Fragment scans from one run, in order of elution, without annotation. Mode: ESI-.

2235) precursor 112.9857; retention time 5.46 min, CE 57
Abundant: 68.9958. Low abundance: 112.9857.

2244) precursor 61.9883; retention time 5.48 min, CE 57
Abundant: 61.9883.

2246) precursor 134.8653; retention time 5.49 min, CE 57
Abundant: 134.8654. Low abundance: 58.0513 / 75.8898 / 82.9451 / 86.0005.

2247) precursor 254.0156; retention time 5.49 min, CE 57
Abundant: 61.9883. Low abundance: 60.5046 / 74.1545 / 92.2625 / 94.0616 / 128.2168 / 134.7405 / 169.5345 / 195.8938.

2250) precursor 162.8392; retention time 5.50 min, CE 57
Abundant: 162.8392. Less abundant: 61.9883. Low abundance: 86.0053.

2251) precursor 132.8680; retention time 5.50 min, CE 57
Abundant: 132.8680. Low abundance: 132.8340 / 132.8437 / 132.8975.

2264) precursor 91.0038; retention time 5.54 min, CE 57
Abundant: 66.8602 / 80.2172.

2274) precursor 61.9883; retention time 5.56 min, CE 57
Abundant: 61.9883.

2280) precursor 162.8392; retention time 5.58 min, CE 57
Abundant: 162.8392. Low abundance: 61.9884.

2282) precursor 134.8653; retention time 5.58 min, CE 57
Abundant: 134.8654. Low abundance: 66.0794 / 107.0368.

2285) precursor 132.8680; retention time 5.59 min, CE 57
Abundant: 132.8680. Low abundance: 132.8922 / 132.8953.

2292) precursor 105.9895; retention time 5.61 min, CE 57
Abundant: 59.9964. Less abundant: 93.5755 / 99.1178 / 105.9894.

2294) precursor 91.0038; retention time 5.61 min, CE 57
Abundant: 64.8312 / 89.0513.

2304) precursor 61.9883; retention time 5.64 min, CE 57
Abundant: 61.9883.

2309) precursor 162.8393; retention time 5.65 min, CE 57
Abundant: 162.8392. Less abundant: 61.9883. Low abundance: 86.8960 / 140.1062.

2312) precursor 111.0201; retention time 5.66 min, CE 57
Abundant: 111.0203. Less abundant: 57.3794 / 73.7796 / 78.9678 / 81.2021 / 99.3654.

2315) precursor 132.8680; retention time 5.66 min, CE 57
Abundant: 132.8679. Low abundance: 132.8362 / 132.8968 / 133.0663.

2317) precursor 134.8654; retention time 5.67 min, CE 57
Abundant: 134.8654. Low abundance: 134.0474 / 134.8948.

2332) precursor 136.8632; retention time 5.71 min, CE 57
Abundant: 136.8628. Less abundant: 92.9200. Low abundance: 67.0833 / 93.0349 / 93.0460.

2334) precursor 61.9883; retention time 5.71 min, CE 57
Abundant: 61.9883.

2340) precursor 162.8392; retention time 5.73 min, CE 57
Abundant: 162.8393. Low abundance: 61.9884 / 104.9081 / 116.9197.

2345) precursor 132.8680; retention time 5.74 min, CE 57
Abundant: 132.8680. Low abundance: 75.9043 / 87.0204 / 119.0474.

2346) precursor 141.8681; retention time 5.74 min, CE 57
Abundant: 141.8682. Less abundant: 53.4323 / 97.4222 / 118.1460.

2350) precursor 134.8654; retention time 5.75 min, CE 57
Abundant: 134.8654. Low abundance: 56.0423.

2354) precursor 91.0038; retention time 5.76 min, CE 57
Abundant: 52.4825 / 53.0843.

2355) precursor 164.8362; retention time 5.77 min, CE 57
Abundant: 164.8363. Less abundant: 147.0452. Low abundance: 58.0827 / 72.0090 / 96.9698 / 104.9094 / 148.0483 / 157.8633.

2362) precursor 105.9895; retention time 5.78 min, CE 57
Abundant: 59.9964. Less abundant: 70.9971 / 105.9893. Low abundance: 57.0627.

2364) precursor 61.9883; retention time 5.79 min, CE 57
Abundant: 61.9883.

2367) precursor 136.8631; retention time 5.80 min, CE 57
Abundant: 136.8629. Less abundant: 92.9201 / 93.0459. Low abundance: 74.9625 / 93.0348 / 108.8998.

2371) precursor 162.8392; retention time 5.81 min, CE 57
Abundant: 162.8392. Low abundance: 61.9883 / 97.9407 / 106.1317.

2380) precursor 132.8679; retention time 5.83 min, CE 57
Abundant: 132.8679. Low abundance: 106.0853.

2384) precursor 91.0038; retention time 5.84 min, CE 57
Abundant: 66.8860 / 71.4412.

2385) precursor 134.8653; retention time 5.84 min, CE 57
Abundant: 134.8654. Low abundance: 72.9147 / 92.0252 / 104.9083.

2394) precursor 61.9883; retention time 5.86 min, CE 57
Abundant: 61.9883.

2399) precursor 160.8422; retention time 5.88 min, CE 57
Abundant: 160.8422. Low abundance: 61.9882 / 87.0089.

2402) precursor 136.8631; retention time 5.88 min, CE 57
Abundant: 136.8628. Less abundant: 92.9202. Low abundance: 93.0344 / 93.0458.

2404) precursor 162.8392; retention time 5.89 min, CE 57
Abundant: 162.8392. Low abundance: 61.9883.

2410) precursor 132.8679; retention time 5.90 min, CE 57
Abundant: 132.8679. Low abundance: 132.8332 / 132.8441 / 132.8980 / 133.0669.

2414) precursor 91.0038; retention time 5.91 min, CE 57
Abundant: 57.6093 / 83.9831.

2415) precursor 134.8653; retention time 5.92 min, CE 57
Abundant: 134.8654. Low abundance: 55.0145 / 90.9993 / 92.0251.

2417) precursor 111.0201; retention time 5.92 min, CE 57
Abundant: 111.0202. Less abundant: 52.4995 / 61.3648.

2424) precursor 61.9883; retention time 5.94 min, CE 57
Abundant: 61.9883.

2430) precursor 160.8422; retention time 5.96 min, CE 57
Abundant: 160.8422. Low abundance: 61.9882.

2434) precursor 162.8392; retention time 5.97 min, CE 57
Abundant: 162.8392. Low abundance: 61.9883 / 126.0628.

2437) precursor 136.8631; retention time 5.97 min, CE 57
Abundant: 136.8628. Less abundant: 92.9200. Low abundance: 93.0347 / 93.0458 / 108.8993.

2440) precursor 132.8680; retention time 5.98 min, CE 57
Abundant: 132.8679. Low abundance: 91.9703 / 105.0246.

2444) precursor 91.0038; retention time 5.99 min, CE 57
Abundant: 77.6929 / 79.9836 / 85.2165.

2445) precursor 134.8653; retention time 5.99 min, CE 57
Abundant: 134.8654. Low abundance: 61.0770 / 87.0805 / 104.9154 / 115.1102.

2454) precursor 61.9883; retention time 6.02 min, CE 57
Abundant: 61.9883.

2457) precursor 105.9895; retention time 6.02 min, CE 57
Abundant: 59.9964. Less abundant: 87.6724 / 93.7864 / 105.9895.

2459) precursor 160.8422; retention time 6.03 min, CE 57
Abundant: 160.8422. Low abundance: 87.0089 / 104.9094 / 152.9096.

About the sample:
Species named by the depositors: Eggerthella lenta
Instrument: Thermo Q Exactive HF hybrid Orbitrap
Sample: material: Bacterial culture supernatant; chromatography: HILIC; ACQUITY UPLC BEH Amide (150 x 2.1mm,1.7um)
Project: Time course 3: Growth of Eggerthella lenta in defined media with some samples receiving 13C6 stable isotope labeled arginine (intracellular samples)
